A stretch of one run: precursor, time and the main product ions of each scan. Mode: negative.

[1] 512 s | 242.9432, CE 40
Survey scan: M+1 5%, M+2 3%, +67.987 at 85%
118.9651 13.9, 146.9602 69.3, 174.9553 100.0

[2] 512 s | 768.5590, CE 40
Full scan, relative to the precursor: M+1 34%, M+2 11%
78.9586 14.7, 152.9967 5.5, 216.8212 16.5, 216.8481 10.1, 255.2363 6.5, 279.2009 4.8, 279.2327 85.0, 280.2372 4.6, 281.2485 100.0, 300.9773 4.3, 428.2701 4.1, 506.3310 4.9

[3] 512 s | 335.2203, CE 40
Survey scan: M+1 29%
112.9854 4.8, 115.9201 2.5, 199.1724 5.8, 228.9917 3.1, 266.9878 3.3, 267.1598 6.2, 267.2318 13.0, 285.1895 2.6, 287.2020 3.8, 294.9808 2.5, 301.0048 5.5, 307.2270 3.0, 314.9931 7.2, 335.2203 100.0

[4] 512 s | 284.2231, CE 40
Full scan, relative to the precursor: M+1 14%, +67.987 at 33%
74.0236 96.8, 148.9575 4.8, 240.2353 7.4, 284.2233 100.0

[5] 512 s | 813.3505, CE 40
158.8389 13.4, 279.2373 31.2, 281.3205 12.6, 301.0017 100.0, 506.8872 18.1, 641.3431 13.3, 710.0673 18.7

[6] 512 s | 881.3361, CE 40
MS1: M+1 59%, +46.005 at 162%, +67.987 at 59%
100.0682 20.3, 156.1861 20.9, 161.1217 20.6, 197.1122 22.3, 300.9862 100.0, 301.0453 22.0, 620.6148 21.2

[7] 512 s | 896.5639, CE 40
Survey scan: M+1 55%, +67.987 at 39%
80.9847 9.3, 112.9850 19.3, 214.9213 100.0, 214.9467 16.1, 291.0638 8.7, 300.9728 18.8, 301.0127 20.5, 543.5717 9.7

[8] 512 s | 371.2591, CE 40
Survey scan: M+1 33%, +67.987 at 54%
82.0697 1.4, 103.9604 1.4, 112.9851 2.2, 146.9607 1.6, 166.9254 5.0, 174.9574 3.7, 216.1841 15.0, 223.8093 1.6, 234.9164 2.3, 300.9758 3.0, 301.0094 2.2, 302.9901 1.8, 350.9922 3.1, 371.2591 100.0

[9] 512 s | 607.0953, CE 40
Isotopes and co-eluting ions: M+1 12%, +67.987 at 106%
112.9854 8.4, 214.2241 20.2, 214.2491 100.0, 301.0009 29.0, 355.6646 8.2, 374.4008 9.1, 386.8405 8.4, 474.7159 8.9

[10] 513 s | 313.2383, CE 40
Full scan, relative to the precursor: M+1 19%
91.0217 6.4, 174.9569 5.5, 176.9619 4.3, 185.0095 8.8, 217.8952 15.0, 251.2379 47.8, 252.9936 6.5, 257.1644 7.1, 272.9995 6.2, 285.1584 6.3, 292.9881 3.9, 295.2281 25.2, 300.9981 3.8, 313.2381 100.0

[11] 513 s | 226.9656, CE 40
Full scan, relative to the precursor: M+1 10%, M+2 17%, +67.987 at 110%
70.9984 4.6, 86.9936 6.6, 102.9874 12.5, 114.9879 16.2, 130.9826 76.4, 142.9936 9.3, 158.9777 100.0, 163.0004 7.6, 178.9943 9.1, 206.9898 9.7, 210.9762 6.7, 216.1049 22.1

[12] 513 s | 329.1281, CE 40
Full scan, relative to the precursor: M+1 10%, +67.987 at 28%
118.9651 12.4, 146.9605 8.9, 160.9770 8.1, 199.1701 9.1, 268.9865 4.7, 288.9933 4.9, 297.1068 5.8, 299.1181 19.9, 300.9676 7.7, 301.0114 7.0, 301.1344 11.6, 308.9999 5.9, 313.0999 4.6, 329.1282 100.0

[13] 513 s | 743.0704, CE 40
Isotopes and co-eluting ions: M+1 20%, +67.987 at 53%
78.9586 12.8, 112.9855 10.3, 137.1095 9.9, 216.1772 100.0, 229.8530 10.2, 255.2359 39.0, 277.2208 11.3, 279.2326 97.5, 300.9936 26.1, 423.7101 10.7, 463.9549 11.6

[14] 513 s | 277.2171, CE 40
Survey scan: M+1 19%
59.0129 0.8, 192.9916 0.9, 209.0069 0.5, 228.9917 1.1, 256.9873 1.0, 259.2086 0.5, 277.2173 100.0

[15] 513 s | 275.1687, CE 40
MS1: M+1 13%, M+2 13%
79.9563 26.9, 80.9640 2.6, 92.9954 3.0, 119.9875 14.2, 140.9967 2.5, 142.9925 2.1, 206.9005 3.6, 206.9897 4.2, 213.9808 32.5, 226.9945 3.6, 254.9646 2.0, 254.9904 6.3, 275.1689 100.0

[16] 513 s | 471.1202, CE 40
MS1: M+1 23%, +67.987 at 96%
112.9845 100.0, 159.0139 5.9, 180.9735 9.4, 199.1698 40.6, 209.8100 5.8, 232.9892 5.7, 248.9634 5.6, 254.9199 5.6, 267.1578 48.9, 289.8813 6.6, 300.9989 34.6, 335.1496 7.5, 335.2259 15.5, 416.2773 5.5

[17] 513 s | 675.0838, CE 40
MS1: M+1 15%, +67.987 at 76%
87.9917 16.6, 112.9850 23.3, 300.9987 100.0, 424.4521 22.0

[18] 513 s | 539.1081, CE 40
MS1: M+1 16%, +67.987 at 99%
52.0421 7.0, 112.9843 92.9, 180.9736 11.8, 199.1717 24.4, 213.8481 19.1, 213.8739 100.0, 267.1580 46.0, 300.9688 13.3, 301.0096 18.5, 335.1502 14.0, 335.2223 8.5, 403.1419 7.6

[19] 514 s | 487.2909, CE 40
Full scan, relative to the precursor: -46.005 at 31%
141.9986 6.7, 158.9820 7.7, 270.0810 5.9, 277.2172 100.0, 300.9799 47.0, 487.2948 14.0

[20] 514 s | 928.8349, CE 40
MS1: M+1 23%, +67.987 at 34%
65.0934 30.4, 163.1077 36.1, 300.9649 44.1, 301.0014 100.0, 319.2917 39.3

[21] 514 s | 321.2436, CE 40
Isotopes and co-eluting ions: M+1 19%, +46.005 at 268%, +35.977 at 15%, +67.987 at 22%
111.8511 5.7, 133.0878 4.7, 204.9913 5.7, 240.9916 9.0, 252.9908 8.6, 254.9898 7.0, 297.3593 5.5, 301.0009 46.2, 321.2440 100.0

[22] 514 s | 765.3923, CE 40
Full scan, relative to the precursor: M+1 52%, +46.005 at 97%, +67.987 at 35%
146.1418 49.1, 300.9703 99.5, 301.0135 100.0, 370.1322 52.9

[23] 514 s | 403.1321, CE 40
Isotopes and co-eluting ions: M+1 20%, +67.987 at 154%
67.9656 6.3, 112.9844 60.4, 122.9233 5.8, 130.9438 8.2, 199.1697 48.2, 214.0327 100.0, 267.1582 51.5, 300.9834 23.9, 316.9863 6.4, 335.1516 7.2, 335.2241 22.2, 338.7863 6.4, 375.3298 8.9, 399.8778 5.7

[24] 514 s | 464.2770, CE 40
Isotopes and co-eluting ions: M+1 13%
59.0129 4.3, 78.9585 16.1, 224.0714 8.2, 239.1757 4.2, 239.2013 100.0, 301.0007 26.1, 389.7842 4.4, 464.2804 75.8

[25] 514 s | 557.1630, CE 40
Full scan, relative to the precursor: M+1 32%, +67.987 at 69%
96.9598 24.9, 112.9849 11.2, 120.9619 16.3, 148.9562 71.1, 216.9456 19.9, 248.2805 12.1, 272.0759 9.7, 284.9317 42.7, 300.9739 54.2, 301.0164 24.7, 352.9236 32.9, 353.2007 100.0, 421.1912 20.3, 525.3818 10.2

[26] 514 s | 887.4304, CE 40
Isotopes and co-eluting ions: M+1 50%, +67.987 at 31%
177.8327 16.9, 210.1463 20.0, 300.9810 100.0, 340.7489 14.0, 413.4936 16.3, 477.3779 19.2, 633.7127 18.2, 710.4484 34.1

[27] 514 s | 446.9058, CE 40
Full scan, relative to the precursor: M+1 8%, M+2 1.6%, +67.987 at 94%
118.9651 4.3, 146.9603 47.5, 174.9554 100.0, 242.9434 45.1, 310.9297 7.9

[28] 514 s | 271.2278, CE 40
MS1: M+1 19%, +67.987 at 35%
59.0130 1.4, 71.0491 5.7, 183.1746 6.9, 197.1905 8.6, 202.9937 2.0, 204.9917 2.5, 213.8521 15.3, 223.0022 1.7, 225.2222 17.0, 242.9865 1.2, 250.9958 3.0, 253.2172 1.6, 269.2134 1.3, 271.2280 100.0

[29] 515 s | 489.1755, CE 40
60.8960 6.7, 96.9599 25.6, 120.9611 12.3, 148.9559 64.9, 216.9465 10.5, 242.9906 6.3, 284.9307 35.0, 300.9647 18.6, 301.0079 37.8, 352.9193 8.0, 353.2007 100.0, 421.1873 7.7

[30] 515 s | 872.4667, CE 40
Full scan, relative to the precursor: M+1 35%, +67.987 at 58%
97.9557 13.6, 103.9590 15.3, 112.9850 20.9, 300.9749 100.0, 301.0168 33.4, 401.1770 15.1, 468.0609 16.8, 710.4255 49.8

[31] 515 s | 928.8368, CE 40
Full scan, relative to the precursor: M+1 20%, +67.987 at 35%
136.0667 6.8, 181.9835 6.8, 214.0846 9.1, 214.1093 100.0, 250.2996 6.3, 272.2692 6.5, 300.9954 28.5, 308.2801 5.8, 722.8372 7.6, 838.3162 7.4

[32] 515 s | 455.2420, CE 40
78.9584 11.4, 112.9846 44.6, 114.9897 20.4, 152.9949 27.0, 180.9742 9.3, 182.9775 6.1, 214.0941 55.1, 214.1205 26.4, 214.1636 5.8, 227.2015 100.0, 248.9627 8.4, 250.9670 12.5, 290.9907 7.9, 300.9797 19.3

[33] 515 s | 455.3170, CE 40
78.9583 9.6, 112.9844 40.1, 114.9819 5.8, 114.9901 18.1, 152.9950 32.7, 182.9793 6.9, 214.2731 58.2, 227.1776 4.9, 227.2014 100.0, 250.9679 11.7, 301.0046 13.0, 341.3002 5.0

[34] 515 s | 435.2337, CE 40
112.9854 76.1, 299.2638 71.7, 301.0010 100.0, 329.0885 22.7, 331.0023 28.4, 367.2525 60.1, 374.9941 29.8

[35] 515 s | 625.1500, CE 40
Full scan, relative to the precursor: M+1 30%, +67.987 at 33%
65.9246 35.3, 300.9459 35.5, 300.9971 100.0, 353.2072 76.9

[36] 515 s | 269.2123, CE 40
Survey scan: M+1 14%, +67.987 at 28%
59.0130 19.8, 116.9952 10.7, 132.9792 13.8, 132.9894 7.7, 164.9973 6.9, 182.9875 7.3, 197.1916 10.5, 202.9959 6.6, 220.9863 6.5, 228.9888 39.4, 235.8184 5.7, 240.9910 13.7, 248.9965 29.9, 269.2128 100.0

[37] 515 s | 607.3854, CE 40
112.9846 44.3, 179.8976 43.7, 190.9110 38.0, 210.9992 46.5, 300.9676 41.7, 301.0006 100.0, 425.8152 40.5, 445.8698 42.8, 569.9271 53.8

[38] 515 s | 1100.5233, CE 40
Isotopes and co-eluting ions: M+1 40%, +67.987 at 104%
112.9861 22.0, 114.0154 20.0, 172.8307 19.3, 205.2159 23.8, 300.9696 100.0, 301.0132 77.8, 352.9504 20.6, 642.6854 22.4, 709.8205 47.1, 709.9459 21.2, 878.8112 21.4, 932.9151 22.3

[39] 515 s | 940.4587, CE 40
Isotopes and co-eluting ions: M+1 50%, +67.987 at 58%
141.6980 14.7, 279.2347 14.7, 300.9895 100.0, 709.8961 24.8

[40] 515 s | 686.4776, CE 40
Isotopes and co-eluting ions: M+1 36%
66.0415 20.2, 78.9582 25.6, 83.0235 19.8, 152.9961 30.5, 184.9898 21.0, 227.2003 100.0, 300.9203 19.4, 300.9841 64.6, 301.0466 24.1, 308.7643 21.9, 579.1987 21.7, 633.4443 21.4, 686.4839 62.8

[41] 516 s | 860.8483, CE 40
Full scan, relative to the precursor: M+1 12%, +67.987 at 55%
82.8679 14.7, 112.9860 13.6, 300.9845 100.0, 710.4796 27.8

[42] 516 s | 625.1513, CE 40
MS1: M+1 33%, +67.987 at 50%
109.1375 13.1, 145.1214 12.6, 300.9909 100.0, 372.8549 12.2

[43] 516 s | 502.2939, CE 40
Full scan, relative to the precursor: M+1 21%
78.9586 17.0, 104.0011 4.0, 168.0447 4.3, 214.8763 43.1, 224.0719 8.6, 242.0804 4.1, 277.2173 100.0, 300.9786 9.1, 301.0148 4.6, 502.2938 52.2

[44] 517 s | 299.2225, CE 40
72.9923 22.0, 94.9249 14.3, 150.9886 16.2, 211.0019 12.7, 218.9890 13.3, 237.2248 15.9, 238.9944 13.8, 253.2552 13.9, 259.0039 25.2, 278.9905 30.2, 281.2499 39.4, 282.9951 71.1, 297.2455 15.6, 299.2232 100.0

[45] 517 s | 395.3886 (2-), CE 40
62.5405 9.5, 102.9479 27.0, 146.9378 30.8, 174.9571 6.2, 190.9276 33.3, 258.9190 5.4, 300.9769 33.0, 301.0192 8.4, 314.9887 5.9, 326.9045 5.8, 375.0018 7.2, 395.3893 100.0, 496.8472 5.0, 709.2974 9.2

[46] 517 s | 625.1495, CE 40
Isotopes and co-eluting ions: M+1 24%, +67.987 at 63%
64.9477 36.3, 125.1531 43.8, 300.9649 42.0, 301.0058 100.0, 353.2019 70.7

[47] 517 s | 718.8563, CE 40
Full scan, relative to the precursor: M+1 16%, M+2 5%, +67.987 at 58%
98.1222 24.0, 174.9570 37.3, 300.9659 37.5, 301.0079 100.0, 376.8178 22.3, 378.9271 29.8, 391.7077 23.6, 601.0446 27.2, 710.9005 32.3

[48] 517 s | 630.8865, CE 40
58.8373 5.7, 62.4511 10.8, 62.4542 10.2, 63.3444 6.9, 66.8498 7.0, 83.1781 7.1, 112.9854 16.6, 213.4105 31.6, 213.4364 100.0, 271.2090 6.9, 300.9857 38.4, 428.5826 6.6

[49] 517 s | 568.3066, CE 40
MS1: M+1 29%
68.9161 10.8, 128.0353 28.8, 132.0093 12.9, 143.0465 22.5, 159.9784 11.1, 160.0084 17.4, 176.0136 11.6, 228.1774 11.9, 300.9690 47.8, 301.0127 54.2, 332.8450 12.3, 534.3257 26.7, 568.3091 100.0

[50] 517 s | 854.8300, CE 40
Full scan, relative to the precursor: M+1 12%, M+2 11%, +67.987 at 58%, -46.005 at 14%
300.9899 100.0, 431.2437 26.3, 461.2612 26.8, 531.0566 26.0

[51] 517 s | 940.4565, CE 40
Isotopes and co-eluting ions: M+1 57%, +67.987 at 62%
117.8956 11.6, 129.8970 12.6, 300.9831 100.0, 602.0483 13.8, 625.2878 14.1, 665.5037 14.9, 709.5790 24.6, 747.9345 12.2, 855.3578 13.8

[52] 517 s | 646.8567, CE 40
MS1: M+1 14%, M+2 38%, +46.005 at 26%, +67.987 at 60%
141.1449 24.8, 294.9783 31.3, 300.9990 100.0, 569.5541 25.1

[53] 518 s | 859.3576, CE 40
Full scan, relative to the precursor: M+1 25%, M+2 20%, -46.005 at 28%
87.0361 8.2, 165.2130 10.2, 210.2513 9.4, 215.8779 100.0, 300.9715 17.7, 301.0084 17.6, 365.6877 10.1, 521.9758 9.9

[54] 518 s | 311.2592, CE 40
118.9651 7.9, 146.9602 53.3, 174.9553 100.0, 183.0114 33.7, 184.0193 14.4, 215.9064 4.1, 216.0096 4.5, 242.9433 8.8, 311.2557 12.4

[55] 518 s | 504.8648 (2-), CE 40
78.9578 12.5, 152.9949 34.6, 164.9265 7.3, 227.0324 5.6, 277.2174 100.0, 278.2213 5.6, 279.2300 12.1, 301.0130 4.0

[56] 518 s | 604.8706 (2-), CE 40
89.3028 26.5, 113.5574 26.3, 133.6281 24.9, 221.6105 35.5, 221.6315 61.9, 223.2864 26.3, 279.2319 36.1, 280.2356 36.5, 300.9916 100.0, 526.1890 28.6, 753.3354 27.0, 810.9097 27.3, 1010.4911 26.2, 1162.3523 30.1

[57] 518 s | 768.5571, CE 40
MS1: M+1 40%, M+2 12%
78.9578 14.6, 168.0436 4.3, 216.1300 17.3, 216.1553 4.5, 279.2329 94.2, 280.2405 6.1, 281.2163 4.4, 281.2487 100.0, 300.9803 6.1, 768.5558 8.1

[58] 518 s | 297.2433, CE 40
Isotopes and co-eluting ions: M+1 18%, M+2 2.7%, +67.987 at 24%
92.9277 2.1, 132.9816 1.7, 141.1289 0.8, 149.0109 2.0, 160.9637 0.7, 160.9774 3.1, 183.0122 1.4, 228.9686 1.0, 228.9923 2.1, 253.2571 1.8, 256.9881 3.1, 276.9953 3.2, 297.2435 100.0

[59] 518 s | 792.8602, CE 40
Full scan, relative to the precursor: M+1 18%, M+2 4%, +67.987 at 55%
112.8800 17.7, 151.8287 21.7, 169.8583 21.1, 176.0089 18.8, 215.1117 17.9, 259.2956 20.7, 266.0180 18.2, 296.2514 22.2, 300.9858 100.0, 400.1850 18.8

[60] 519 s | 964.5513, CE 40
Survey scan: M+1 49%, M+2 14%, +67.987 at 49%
112.9848 29.4, 135.8392 13.6, 141.0234 14.7, 198.0005 13.6, 217.9670 100.0, 297.3235 16.5, 299.8422 12.1, 300.9830 18.7, 630.3982 15.5

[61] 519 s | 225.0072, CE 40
74.9903 9.8, 89.0232 29.3, 93.0013 3.3, 156.9912 3.7, 156.9993 3.5, 157.0106 14.4, 176.9983 3.7, 179.0576 5.4, 185.0037 5.2, 204.9898 24.7, 205.0110 4.1, 208.9757 77.6, 225.0095 100.0

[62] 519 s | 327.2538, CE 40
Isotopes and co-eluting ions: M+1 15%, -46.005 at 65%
102.9487 13.0, 110.1309 4.2, 146.9396 16.6, 175.8475 3.9, 190.9304 11.4, 233.2386 3.8, 240.9916 6.2, 242.9894 7.1, 265.2579 9.9, 266.9905 4.6, 300.9851 4.6, 306.9842 6.8, 309.2438 56.7, 327.2542 100.0

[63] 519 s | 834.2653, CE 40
68.0839 26.0, 78.9586 100.0, 152.9969 36.1, 223.0073 23.4, 238.9197 28.0, 241.0141 53.7, 255.2361 76.1, 279.2373 65.7, 300.9684 74.3, 301.0125 90.6, 349.8712 24.5, 710.0909 67.6

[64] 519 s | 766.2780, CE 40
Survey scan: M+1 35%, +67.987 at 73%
72.0153 5.2, 73.9147 5.1, 92.8674 4.8, 112.9850 12.0, 214.9119 50.8, 214.9379 19.7, 279.2331 100.0, 300.9890 20.4, 588.3778 6.1

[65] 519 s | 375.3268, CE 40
81.0340 2.3, 102.9556 50.9, 112.9844 9.9, 170.9456 7.1, 238.9315 11.6, 300.9690 5.4, 301.0108 4.3, 314.9912 3.8, 333.3224 5.3, 334.9988 2.6, 354.9994 3.5, 359.0151 2.0, 375.3273 100.0

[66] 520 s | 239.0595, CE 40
74.9903 6.3, 91.0209 7.8, 102.9556 72.0, 112.9857 7.4, 190.9950 4.3, 218.9897 4.8, 223.0279 100.0

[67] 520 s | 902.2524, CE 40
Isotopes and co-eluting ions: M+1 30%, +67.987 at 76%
73.8759 53.7, 80.9000 46.6, 90.9428 54.0, 92.0302 48.0, 112.9852 88.9, 300.9637 100.0, 301.0132 89.7, 640.9909 59.1, 710.2029 73.6

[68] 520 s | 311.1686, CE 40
118.9652 6.7, 146.9603 53.0, 174.9554 100.0, 183.0115 16.5, 184.0194 6.1, 242.9433 8.8, 311.1688 69.8

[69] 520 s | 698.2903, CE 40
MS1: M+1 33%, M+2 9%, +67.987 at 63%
112.9843 100.0, 132.9663 21.3, 150.0347 22.2, 166.0613 19.3, 180.9754 20.4, 217.2314 96.6, 217.2571 75.8, 279.2357 25.3, 282.7713 19.7, 300.9771 37.4, 341.2235 20.1, 425.7386 17.7, 539.8104 22.4, 647.4247 23.9

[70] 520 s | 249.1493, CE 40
112.9845 100.0, 180.9722 4.1, 205.1593 13.5, 249.1494 30.5

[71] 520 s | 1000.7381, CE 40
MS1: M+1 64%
78.9583 10.2, 87.1144 5.4, 265.3275 5.9, 279.2327 100.0, 300.9682 18.3, 301.0121 19.5, 710.3756 8.7, 710.5011 11.0, 972.4089 5.7, 1000.7399 68.0

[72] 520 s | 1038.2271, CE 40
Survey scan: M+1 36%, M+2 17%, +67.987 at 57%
76.9727 23.9, 178.9572 22.6, 300.9116 19.5, 300.9763 100.0, 301.0370 39.8, 365.3707 25.0, 410.2332 22.7, 654.1257 21.7, 710.3652 26.1

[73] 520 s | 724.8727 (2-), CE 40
101.0225 14.4, 112.9842 13.2, 235.0810 11.7, 279.2324 59.9, 280.2367 51.0, 300.9995 50.3, 316.9481 10.4, 397.1342 100.0, 398.1374 66.0, 399.1383 9.2, 415.1443 27.2, 416.1501 23.2, 678.3780 54.9, 710.1207 13.1

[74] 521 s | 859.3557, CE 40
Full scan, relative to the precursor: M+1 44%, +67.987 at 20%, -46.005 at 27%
62.8977 68.8, 112.9852 100.0, 185.0847 51.5, 297.0254 80.6, 449.4724 50.6, 736.1631 58.4

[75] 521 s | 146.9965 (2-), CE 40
52.8880 30.2, 55.2549 25.6, 58.4625 27.0, 59.5280 34.1, 62.5636 65.5, 83.5561 31.4, 90.8925 31.4, 91.2260 35.4, 118.9667 100.0, 189.4164 33.5

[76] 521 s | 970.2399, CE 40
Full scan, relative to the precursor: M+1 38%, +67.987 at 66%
192.0399 14.0, 277.9003 15.3, 300.9857 100.0, 709.8633 15.2, 709.9858 27.1

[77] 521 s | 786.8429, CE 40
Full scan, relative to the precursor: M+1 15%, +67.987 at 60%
58.0507 17.1, 134.8919 16.5, 168.8469 18.1, 300.9657 34.4, 301.0074 100.0, 574.4915 16.8, 709.9999 42.3

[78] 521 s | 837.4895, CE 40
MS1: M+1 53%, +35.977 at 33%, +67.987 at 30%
269.8521 13.8, 279.2363 19.1, 280.7479 17.4, 300.9636 31.1, 301.0067 100.0, 349.6904 12.6, 420.4583 13.2, 710.2117 29.1

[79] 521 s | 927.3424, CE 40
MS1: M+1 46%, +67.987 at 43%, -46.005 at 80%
215.9398 39.3, 264.8818 35.1, 300.9598 62.6, 301.0191 100.0, 306.0601 33.2, 710.2173 51.5, 886.9426 39.6, 895.5451 36.4

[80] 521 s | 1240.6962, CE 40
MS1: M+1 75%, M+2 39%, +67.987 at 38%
300.9653 42.8, 301.0073 100.0, 313.7406 26.1, 502.2943 41.5, 721.5189 26.9

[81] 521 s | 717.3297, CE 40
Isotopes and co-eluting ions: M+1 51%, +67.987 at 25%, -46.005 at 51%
56.9893 17.0, 133.8679 16.1, 281.2493 21.4, 282.2545 22.0, 300.9652 29.3, 301.0065 100.0, 402.3178 17.5, 453.2935 20.8, 639.2440 18.8, 645.7831 20.6, 711.0610 50.2

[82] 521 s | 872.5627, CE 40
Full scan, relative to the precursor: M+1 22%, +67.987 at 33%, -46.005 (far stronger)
80.0605 12.5, 115.0037 10.7, 164.8036 12.0, 300.9799 100.0, 301.0218 25.9, 712.6062 40.3

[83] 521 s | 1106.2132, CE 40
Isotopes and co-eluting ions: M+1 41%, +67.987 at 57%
112.9861 13.7, 300.9616 15.9, 301.0024 100.0, 583.6826 12.8, 711.7971 34.1

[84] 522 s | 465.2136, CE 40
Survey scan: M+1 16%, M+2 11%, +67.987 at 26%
96.9589 34.3, 300.9788 16.4, 397.2263 100.0

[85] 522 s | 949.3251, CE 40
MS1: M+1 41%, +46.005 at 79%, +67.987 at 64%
102.8517 29.2, 139.1266 28.7, 301.0034 100.0, 634.1642 35.5, 731.0189 29.6

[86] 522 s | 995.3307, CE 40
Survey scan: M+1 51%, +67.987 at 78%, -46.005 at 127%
184.2241 31.3, 185.1466 35.0, 300.9104 36.8, 300.9682 100.0, 301.0193 67.9, 459.8595 29.2, 710.0969 48.5, 909.7899 38.3

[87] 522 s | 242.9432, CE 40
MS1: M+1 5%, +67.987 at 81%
118.9651 16.5, 146.9602 75.7, 174.9554 100.0

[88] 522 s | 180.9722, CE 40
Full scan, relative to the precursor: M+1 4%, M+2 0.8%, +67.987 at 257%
112.9844 100.0

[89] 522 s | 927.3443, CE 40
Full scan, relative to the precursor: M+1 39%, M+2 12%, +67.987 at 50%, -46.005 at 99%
134.0010 15.6, 300.9775 100.0, 709.5159 35.3, 922.6302 17.5

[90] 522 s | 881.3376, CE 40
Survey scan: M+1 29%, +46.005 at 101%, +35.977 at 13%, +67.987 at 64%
61.9160 11.0, 82.8693 10.8, 112.0096 12.3, 216.8255 100.0, 300.9789 18.3, 301.0090 20.6, 314.3325 13.2, 671.8179 14.7

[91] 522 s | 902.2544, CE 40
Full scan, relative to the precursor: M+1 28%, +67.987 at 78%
144.0090 13.4, 300.9748 100.0, 301.0182 43.0, 306.2551 11.6, 336.1142 11.3, 532.0485 14.1, 556.8056 13.5, 714.3738 30.1, 714.5172 22.2, 776.2028 12.5

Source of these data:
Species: Triticum aestivum
Acquired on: Thermo Q Exactive HF-X Orbitrap
Sample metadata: method: negative polarity, C18; extract: 80% methanol; strain: Zhengmai 7698; material: grain; sample source: wheat grains; chromatography: Reversed phase; Thermo Hypersil GOLD C18 (100 x 2.1mm, 1.9um)
Title: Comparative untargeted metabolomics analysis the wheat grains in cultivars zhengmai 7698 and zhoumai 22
